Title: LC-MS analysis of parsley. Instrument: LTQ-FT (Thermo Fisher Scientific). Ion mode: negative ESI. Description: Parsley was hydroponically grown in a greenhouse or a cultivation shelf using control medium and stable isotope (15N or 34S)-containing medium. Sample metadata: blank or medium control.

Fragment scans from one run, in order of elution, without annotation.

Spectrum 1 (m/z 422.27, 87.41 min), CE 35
216.09:0.13|321.52:0.14|322.44:0.42|332.98:0.18|337.05:0.22|
340.37:0.40|344.18:0.28|354.00:0.52|358.25:0.65|359.45:0.25|
361.11:0.13|375.08:0.12|376.03:1.00|377.71:0.19|378.51:0.48|
379.52:0.31|385.75:0.22|386.38:0.31|394.02:0.20|403.23:0.26|
404.17:0.49|405.18:0.24

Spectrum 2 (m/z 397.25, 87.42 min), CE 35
251.10:1.00|252.01:0.03|275.27:0.06|313.32:0.06|325.24:0.06|
327.21:0.02|333.53:0.06|340.12:0.03|343.42:0.20|351.06:0.06|
353.21:0.14|354.05:0.03|355.26:0.08|359.17:0.03|361.18:0.05|
379.06:0.22|379.89:0.05|390.91:0.04

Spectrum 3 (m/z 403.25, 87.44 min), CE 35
150.96:0.03|169.19:0.03|171.10:0.04|205.02:0.04|233.18:0.05|
239.06:0.11|290.11:0.03|303.44:0.05|311.35:0.06|316.73:0.03|
319.06:0.06|327.42:0.03|339.26:1.00|341.39:0.06|357.11:0.77|
359.22:0.24|367.22:0.27|384.77:0.61|385.58:0.66|386.35:0.03|
387.48:0.67|397.34:0.08

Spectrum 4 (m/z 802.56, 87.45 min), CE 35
279.21:0.03|473.19:0.03|492.61:0.04|548.26:0.03|552.87:0.03|
675.65:0.06|676.89:0.02|705.17:0.04|711.60:0.03|713.04:0.02|
715.45:0.03|735.82:0.05|738.14:0.04|742.41:0.26|743.49:1.00|
757.13:0.02|758.06:0.03|770.93:0.05|785.29:0.04|786.14:0.03|
793.99:0.06

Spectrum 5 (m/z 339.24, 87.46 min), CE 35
182.99:0.06|271.35:0.04|275.38:0.07|285.07:0.06|295.18:0.07|
321.26:1.00|322.13:0.07|323.32:0.23

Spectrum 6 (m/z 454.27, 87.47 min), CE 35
407.39:0.07|408.36:1.00|417.92:0.03|435.73:0.02|436.35:0.07

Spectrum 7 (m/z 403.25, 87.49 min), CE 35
153.01:0.03|165.05:0.03|190.79:0.03|211.28:0.03|261.27:0.07|
273.30:0.11|305.53:0.05|311.60:0.03|317.03:0.03|323.24:0.04|
326.10:0.04|339.28:0.95|341.42:0.05|357.16:1.00|360.13:0.05|
367.29:0.05|374.46:0.04|375.59:0.03|376.49:0.06|385.30:0.84|
386.21:0.14|387.35:0.55

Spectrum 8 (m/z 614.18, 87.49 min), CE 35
177.74:0.06|297.41:0.09|301.06:0.05|434.15:0.04|442.26:0.05|
497.73:0.10|530.95:0.09|538.16:0.18|545.20:0.05|546.03:0.10|
554.87:0.07|559.07:0.09|559.86:0.04|567.98:0.69|569.99:0.50|
573.41:0.09|576.10:0.04|591.20:0.04|596.05:1.00|601.23:0.16|
604.88:0.09|614.22:0.20

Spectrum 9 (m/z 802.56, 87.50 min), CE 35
255.34:0.05|279.72:0.02|526.39:0.04|527.46:0.06|551.07:0.02|
711.62:0.03|718.09:0.08|739.14:0.02|742.68:0.34|743.67:1.00|
756.97:0.04|757.82:0.02|759.52:0.04|785.15:0.15|785.87:0.10|
793.78:0.02

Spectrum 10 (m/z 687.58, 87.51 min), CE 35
370.86:0.03|390.94:0.02|401.00:0.03|497.64:0.03|538.80:0.02|
559.40:0.06|589.11:0.04|591.54:0.07|602.41:0.11|625.47:0.04|
630.71:0.02|635.62:0.02|641.80:1.00|643.69:0.02|648.01:0.05|
651.43:0.03|669.36:0.13|671.57:0.04|678.52:0.11|679.31:0.09|
680.07:0.05|687.68:0.11

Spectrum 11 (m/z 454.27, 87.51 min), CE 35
408.28:1.00|436.19:0.07

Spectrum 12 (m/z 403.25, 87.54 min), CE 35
149.16:0.05|157.06:0.09|165.11:0.05|241.29:0.04|260.28:0.04|
261.41:0.04|318.76:0.06|335.19:0.09|337.10:0.07|339.42:0.70|
343.15:0.05|357.07:1.00|357.83:0.15|358.97:0.12|361.34:0.05|
369.52:0.04|375.11:0.10|384.48:0.20|385.35:0.79|387.29:0.44|
388.45:0.03|396.85:0.03

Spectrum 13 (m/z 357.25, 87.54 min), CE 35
171.02:0.05|184.99:0.03|201.23:0.07|215.26:0.07|229.16:0.04|
231.16:0.03|243.22:0.04|245.31:0.03|257.25:0.05|271.41:0.05|
285.24:0.04|287.31:0.04|297.33:0.04|299.39:0.07|311.37:0.04|
312.83:0.03|313.46:0.03|315.39:0.05|321.37:0.02|323.26:0.15|
339.31:1.00|341.42:0.13

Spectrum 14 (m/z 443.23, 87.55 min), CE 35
253.20:0.16|257.26:0.09|277.13:0.15|335.39:0.11|337.47:0.15|
339.30:0.11|353.17:0.32|355.51:0.15|381.40:0.12|383.48:0.08|
385.34:0.09|387.44:1.00|388.29:0.10|389.55:0.16|397.22:0.20|
398.91:0.09|399.65:0.13|407.27:0.13|424.35:0.13|425.35:0.62|
426.02:0.17|433.80:0.07

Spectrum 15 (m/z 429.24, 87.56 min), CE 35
159.17:0.09|225.37:0.10|281.40:0.15|323.08:0.18|327.29:0.11|
337.34:0.26|339.35:0.52|341.42:1.00|342.98:0.28|355.36:0.15|
357.21:0.32|362.89:0.10|365.29:0.36|383.47:0.13|385.09:0.16|
385.74:0.15|393.34:0.15|394.26:0.14|410.41:0.13|411.30:0.53|
413.30:0.56|414.28:0.26

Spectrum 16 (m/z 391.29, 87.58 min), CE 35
254.94:0.03|288.89:0.03|299.11:0.04|327.43:0.18|335.69:0.02|
337.16:0.10|345.27:1.00|347.03:0.02|359.32:0.03|373.30:0.35|
373.98:0.03|375.38:0.03

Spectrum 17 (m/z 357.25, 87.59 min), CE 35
171.22:0.03|199.17:0.03|201.05:0.04|215.04:0.04|229.22:0.03|
241.36:0.04|243.21:0.04|257.19:0.06|271.18:0.06|285.20:0.10|
287.40:0.03|297.40:0.04|299.42:0.06|301.50:0.04|311.48:0.02|
313.30:0.06|315.32:0.04|323.29:0.12|339.37:1.00|341.27:0.18

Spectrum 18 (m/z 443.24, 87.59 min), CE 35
155.39:0.07|255.54:0.08|261.29:0.07|285.22:0.07|295.42:0.07|
323.22:0.04|325.17:0.10|335.28:0.10|337.36:0.07|339.51:0.05|
351.48:0.07|353.35:0.37|363.59:0.09|371.16:0.20|387.52:1.00|
388.38:0.13|389.45:0.06|397.20:0.30|399.29:0.10|407.11:0.08|
425.14:0.59|426.02:0.20

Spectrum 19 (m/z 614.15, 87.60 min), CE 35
253.27:0.12|294.40:0.13|360.25:0.23|381.69:0.14|392.14:0.12|
405.16:0.23|482.92:0.18|507.10:0.13|545.05:0.12|545.88:0.14|
549.72:0.08|554.39:0.15|560.38:0.13|568.25:0.43|569.46:0.31|
570.16:0.14|578.26:0.16|587.05:0.17|589.19:0.20|594.14:0.17|
595.58:0.32|596.56:1.00

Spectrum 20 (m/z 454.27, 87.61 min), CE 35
200.97:0.02|407.77:0.29|408.38:1.00|436.04:0.11|436.81:0.02

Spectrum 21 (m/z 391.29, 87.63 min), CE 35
205.29:0.02|288.97:0.02|299.23:0.03|327.37:0.17|337.35:0.08|
345.14:1.00|346.04:0.04|355.47:0.03|357.11:0.03|364.88:0.02|
373.33:0.48|374.74:0.04

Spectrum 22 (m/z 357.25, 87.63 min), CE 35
171.13:0.02|199.21:0.02|201.13:0.03|215.19:0.05|229.23:0.02|
243.29:0.03|257.11:0.03|263.29:0.02|271.30:0.06|285.34:0.03|
297.43:0.05|299.41:0.03|313.20:0.02|315.32:0.02|321.50:0.05|
323.25:0.14|339.32:1.00|341.32:0.17

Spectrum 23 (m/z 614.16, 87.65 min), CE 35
293.59:0.15|357.07:0.14|369.34:0.36|476.99:0.25|484.31:0.17|
512.63:0.14|517.80:0.23|540.06:0.22|550.28:0.31|552.50:0.16|
567.99:0.42|568.60:0.39|573.34:0.21|577.47:0.12|579.10:0.41|
582.58:0.39|584.15:0.26|592.79:0.17|595.29:0.26|596.35:0.72|
604.89:1.00|605.82:0.59

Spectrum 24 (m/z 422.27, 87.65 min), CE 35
158.11:0.09|220.89:0.08|223.06:0.08|241.30:0.12|322.43:0.13|
326.46:0.50|336.36:0.13|337.49:0.20|340.35:1.00|342.39:0.08|
344.22:0.08|358.40:0.53|359.21:0.09|376.21:0.72|377.03:0.17|
378.10:0.33|378.95:0.12|382.79:0.12|403.43:0.20|404.45:0.67|
405.32:0.33|407.59:0.10

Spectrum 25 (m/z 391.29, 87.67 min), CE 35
317.33:0.02|327.41:0.11|337.21:0.08|345.27:1.00|347.30:0.04|
364.44:0.02|373.28:0.35|374.25:0.08|391.23:0.04

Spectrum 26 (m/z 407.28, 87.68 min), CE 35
329.40:0.02|343.37:0.09|361.05:0.02|389.34:1.00

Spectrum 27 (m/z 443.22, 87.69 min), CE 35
212.18:0.10|233.11:0.11|299.22:0.16|335.36:0.16|337.28:0.17|
353.39:0.50|357.18:0.08|370.83:0.12|380.89:0.10|383.31:0.10|
384.81:0.07|387.35:1.00|388.65:0.21|389.53:0.30|397.32:0.37|
399.40:0.47|402.92:0.12|404.94:0.09|407.30:0.11|424.35:0.38|
425.10:0.44|425.76:0.10

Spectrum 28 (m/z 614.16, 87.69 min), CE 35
213.27:0.16|216.14:0.07|236.48:0.10|241.55:0.10|271.80:0.04|
285.41:0.05|343.51:0.03|356.26:0.07|492.32:0.10|506.69:0.05|
523.72:0.10|529.70:0.04|563.56:0.09|567.28:0.05|567.98:0.22|
570.36:0.14|576.17:0.06|577.54:0.05|582.99:0.25|595.14:0.16|
596.41:0.62|614.44:1.00

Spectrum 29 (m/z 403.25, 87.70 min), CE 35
153.08:0.03|223.03:0.02|275.17:0.05|311.00:0.02|337.34:0.03|
341.28:0.30|343.58:0.03|351.41:0.03|359.08:0.27|362.19:0.06|
364.21:0.07|369.35:0.09|387.28:1.00|389.44:0.11

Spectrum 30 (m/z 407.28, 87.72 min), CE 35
325.22:0.02|343.37:0.08|389.35:1.00

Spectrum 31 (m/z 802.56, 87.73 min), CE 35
279.17:0.03|647.40:0.02|671.47:0.04|742.56:1.00|752.33:0.03|
756.71:0.04|758.47:0.06|766.78:0.03|773.09:0.03|774.08:0.04|
782.85:0.02|783.94:0.07|784.94:0.02|802.77:0.02

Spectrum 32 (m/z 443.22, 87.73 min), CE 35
211.12:0.12|259.30:0.16|277.32:0.24|293.03:0.09|308.99:0.06|
315.36:0.06|335.24:0.08|337.39:0.33|353.32:0.59|355.15:0.17|
371.45:0.09|387.28:1.00|388.33:0.07|389.55:0.23|397.27:0.21|
398.99:0.13|407.35:0.19|415.57:0.07|424.65:0.27|425.49:0.57|
427.25:0.16|443.46:0.13

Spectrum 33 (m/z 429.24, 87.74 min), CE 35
299.18:0.24|323.29:0.15|325.48:0.29|327.24:0.10|328.63:0.08|
331.31:0.15|339.23:0.67|341.32:0.40|343.27:0.23|357.41:0.09|
361.37:0.08|376.84:0.34|381.94:0.14|383.09:0.33|385.21:0.10|
397.33:0.41|400.03:0.07|409.21:0.10|410.41:0.30|411.26:1.00|
412.30:0.15|413.31:0.40

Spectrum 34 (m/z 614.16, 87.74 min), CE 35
235.26:0.11|362.13:0.12|375.37:0.11|397.50:0.08|457.25:0.21|
458.31:0.05|459.48:0.04|475.35:0.23|483.55:0.11|497.77:0.11|
509.23:0.04|515.03:0.16|515.64:0.10|539.12:0.15|552.20:0.17|
567.21:1.00|568.12:0.33|569.48:0.10|575.29:0.16|577.37:0.18|
595.68:0.47|596.52:0.53

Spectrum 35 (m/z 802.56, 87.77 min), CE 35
279.39:0.07|460.22:0.02|510.27:0.03|742.58:1.00|756.60:0.06|
758.23:0.03|765.82:0.04|766.59:0.02|784.10:0.02|802.74:0.09

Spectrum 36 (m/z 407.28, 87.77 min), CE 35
329.42:0.03|343.38:0.10|389.34:1.00

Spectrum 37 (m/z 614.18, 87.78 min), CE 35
253.04:0.12|299.42:0.31|333.44:0.15|360.20:0.57|363.92:0.14|
429.30:0.11|458.60:0.19|498.33:0.13|500.34:0.46|518.27:0.18|
519.56:0.12|545.67:0.27|546.38:0.10|548.60:0.29|567.30:0.86|
568.29:0.39|571.54:0.11|577.55:0.16|578.58:0.10|589.33:0.27|
596.12:1.00|596.96:0.24

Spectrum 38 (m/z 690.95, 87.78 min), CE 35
443.04:0.05|475.55:0.03|516.41:0.03|517.68:0.04|541.47:0.12|
547.23:0.04|579.11:0.07|581.39:0.03|587.43:0.07|592.99:0.07|
603.98:0.14|621.45:0.07|627.17:0.12|632.02:0.10|634.75:0.07|
644.80:0.17|647.37:0.03|650.79:0.07|652.99:0.10|672.53:1.00|
673.48:0.19|690.93:0.10

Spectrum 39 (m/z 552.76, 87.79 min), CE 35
203.91:0.47|219.99:0.07|221.93:0.51|273.14:0.19|335.70:0.09|
397.50:0.06|445.30:0.05|454.55:0.06|455.23:0.09|456.34:1.00|
457.31:0.29|462.20:0.13|467.26:0.08|484.09:0.11|491.16:0.07|
506.12:0.18|507.33:0.38|508.39:0.22|509.23:0.08|514.57:0.21|
516.98:0.17|534.79:0.37

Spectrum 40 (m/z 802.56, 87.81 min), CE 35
742.60:1.00|756.27:0.08|783.88:0.06

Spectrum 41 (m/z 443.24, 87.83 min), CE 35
253.24:0.22|259.38:0.10|323.04:0.13|327.33:0.09|329.48:0.30|
335.46:0.22|353.43:0.94|355.56:0.20|369.21:0.07|371.34:0.11|
383.37:0.14|384.37:0.13|387.34:0.88|388.66:0.24|389.54:0.19|
391.46:0.11|397.33:0.28|399.75:0.16|407.19:0.28|415.96:0.13|
423.25:0.15|424.97:1.00

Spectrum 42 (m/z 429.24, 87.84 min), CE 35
281.03:0.12|283.30:0.16|313.05:0.22|320.21:0.15|323.12:0.13|
325.35:0.30|339.28:0.62|341.26:0.90|355.50:0.34|356.44:0.12|
357.53:0.19|383.42:0.34|384.38:0.27|385.58:0.80|391.67:0.20|
393.39:0.18|399.96:0.13|410.90:1.00|411.68:0.14|413.23:0.50|
423.17:0.12|429.18:0.24

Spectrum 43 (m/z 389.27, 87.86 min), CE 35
343.26:0.05|371.32:1.00|372.36:0.16|373.43:0.14

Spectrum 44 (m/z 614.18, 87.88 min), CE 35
221.29:0.10|256.99:0.15|270.20:0.13|389.65:0.13|465.27:0.18|
477.45:0.26|499.22:0.10|513.99:0.14|516.49:0.12|518.96:0.09|
556.60:0.17|568.06:1.00|569.65:0.84|570.92:0.31|577.59:0.24|
578.40:0.19|581.50:0.08|586.04:0.16|594.44:0.14|596.04:0.70|
596.99:0.09|599.44:0.13

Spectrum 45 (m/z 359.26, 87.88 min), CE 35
341.31:1.00|343.26:0.05

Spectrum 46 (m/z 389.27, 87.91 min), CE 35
343.19:0.05|353.40:0.03|371.31:1.00|372.35:0.22|373.30:0.10

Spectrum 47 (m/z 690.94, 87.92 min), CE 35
382.17:0.16|472.35:0.06|530.60:0.23|583.12:0.06|599.06:0.19|
603.94:0.15|622.29:0.07|637.29:0.15|644.72:1.00|645.56:0.08|
647.13:0.37|650.27:0.10|651.53:0.10|654.35:0.19|655.13:0.06|
657.41:0.08|659.90:0.09|672.12:0.37|673.35:0.22|676.91:0.17|
681.35:0.09|690.90:0.44

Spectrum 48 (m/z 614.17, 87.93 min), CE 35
263.83:0.04|312.27:0.05|345.35:0.04|389.28:0.04|394.93:0.07|
410.21:0.03|471.52:0.11|499.45:0.05|521.81:0.05|526.32:0.05|
533.87:0.03|545.54:0.05|554.40:0.08|568.22:0.22|569.50:0.03|
570.14:0.12|577.73:0.05|578.44:0.04|595.77:1.00|597.11:0.10|
609.53:0.10|613.87:0.16

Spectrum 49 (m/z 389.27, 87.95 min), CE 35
325.32:0.02|343.27:0.05|371.34:1.00|372.38:0.10|373.36:0.10|
374.36:0.03

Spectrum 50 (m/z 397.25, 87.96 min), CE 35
251.19:1.00|325.48:0.11|343.33:0.10|353.10:0.05|361.76:0.04|
379.00:0.19|380.00:0.11|387.98:0.04|391.96:0.02

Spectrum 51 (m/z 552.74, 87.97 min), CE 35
204.08:0.03|219.76:0.06|220.87:0.04|221.81:0.35|287.17:0.04|
296.99:0.03|372.00:0.06|420.34:0.07|456.30:1.00|457.36:0.13|
484.39:0.04|506.54:0.10|507.29:0.21|508.46:0.47|514.32:0.23|
515.39:0.09|516.59:0.06|517.33:0.09|518.51:0.07|534.21:0.28|
535.30:0.24|537.01:0.14

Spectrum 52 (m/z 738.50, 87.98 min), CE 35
279.24:1.00|458.30:0.19|476.02:0.12|485.81:0.12|510.77:0.07|
532.38:0.09|555.18:0.28|648.16:0.08|652.54:0.09|658.88:0.21|
670.62:0.19|676.14:0.07|680.23:0.10|692.32:0.13|702.16:0.19|
716.80:0.09|720.16:0.30|721.07:0.27|728.96:0.16|729.86:0.11|
736.69:0.09|738.80:0.23

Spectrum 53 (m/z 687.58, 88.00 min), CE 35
419.10:0.04|429.34:0.04|448.10:0.04|605.67:0.12|614.61:0.06|
622.89:0.03|641.10:0.09|641.73:1.00|651.41:0.02|655.32:0.02|
669.13:0.05|670.53:0.08|671.23:0.06

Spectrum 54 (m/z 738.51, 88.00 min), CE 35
279.33:1.00|436.07:0.02|476.61:0.06|550.75:0.04|575.99:0.02|
578.40:0.07|603.27:0.02|631.34:0.18|642.47:0.08|660.33:0.02|
669.60:0.03|678.55:0.03|679.70:0.07|701.90:0.03|720.49:0.24|
738.82:0.16

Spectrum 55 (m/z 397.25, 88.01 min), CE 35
251.07:1.00|275.19:0.04|325.53:0.04|335.36:0.03|343.32:0.12|
353.31:0.05|360.83:0.03|377.21:0.02|379.01:0.18|379.93:0.07

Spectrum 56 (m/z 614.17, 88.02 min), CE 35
281.20:0.11|312.79:0.12|342.97:0.11|370.56:0.15|384.21:0.08|
399.45:0.13|431.59:0.33|472.17:0.11|493.46:0.16|530.88:0.10|
534.43:0.12|539.43:0.34|554.15:0.09|567.41:0.53|568.11:0.78|
570.53:0.19|571.44:0.11|576.55:0.39|577.98:0.10|591.96:0.10|
595.55:1.00|596.41:0.43

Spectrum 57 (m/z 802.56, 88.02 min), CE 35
256.27:0.02|472.25:0.03|613.19:0.03|632.44:0.05|647.01:0.04|
701.88:0.07|706.51:0.03|715.74:0.05|742.51:0.34|743.53:1.00|
756.35:0.02|757.83:0.13|759.64:0.05|785.54:0.22|800.27:0.02|
802.74:0.11

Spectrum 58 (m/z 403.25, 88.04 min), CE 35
136.94:0.04|150.78:0.11|229.12:0.05|240.53:0.02|313.43:0.10|
315.18:0.15|323.27:0.02|335.07:0.04|339.25:1.00|346.95:0.10|
356.01:0.07|357.21:0.83|357.92:0.02|359.05:0.15|359.68:0.04|
367.19:0.03|367.91:0.03|371.15:0.03|385.24:0.99|386.23:0.11|
387.30:0.21|388.31:0.06

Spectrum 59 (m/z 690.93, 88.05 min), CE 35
456.07:0.04|558.64:0.04|583.42:0.17|591.70:0.04|598.32:0.03|
628.41:0.12|631.32:0.13|644.89:1.00|647.82:0.06|648.85:0.10|
654.61:0.22|655.43:0.18|672.82:0.62|673.54:0.34|674.23:0.11

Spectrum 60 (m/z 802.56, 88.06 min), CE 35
257.20:0.03|303.03:0.03|533.41:0.02|633.57:0.07|707.32:0.06|
735.14:0.05|742.74:0.32|743.68:1.00|747.37:0.19|756.98:0.08|
759.58:0.06|762.32:0.06|785.36:0.05|786.61:0.04

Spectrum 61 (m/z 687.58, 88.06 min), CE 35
287.42:0.03|377.30:0.02|417.42:0.07|447.42:0.02|454.27:0.04|
502.73:0.05|551.77:0.04|555.78:0.02|559.53:0.02|618.33:0.12|
639.80:0.10|641.61:1.00|644.35:0.11|659.75:0.06|666.27:0.05|
668.79:0.15|671.11:0.10|687.63:0.04

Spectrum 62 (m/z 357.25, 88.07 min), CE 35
341.32:1.00|343.47:0.04

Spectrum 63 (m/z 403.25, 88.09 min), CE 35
149.23:0.05|231.30:0.02|247.11:0.03|275.20:0.04|298.96:0.04|
335.49:0.02|339.28:0.45|341.38:0.11|345.31:0.04|357.22:1.00|
357.96:0.02|359.31:0.10|359.97:0.04|367.31:0.05|369.34:0.05|
371.05:0.02|373.02:0.03|384.45:0.09|385.40:0.71|386.11:0.04|
387.40:0.27|403.34:0.02
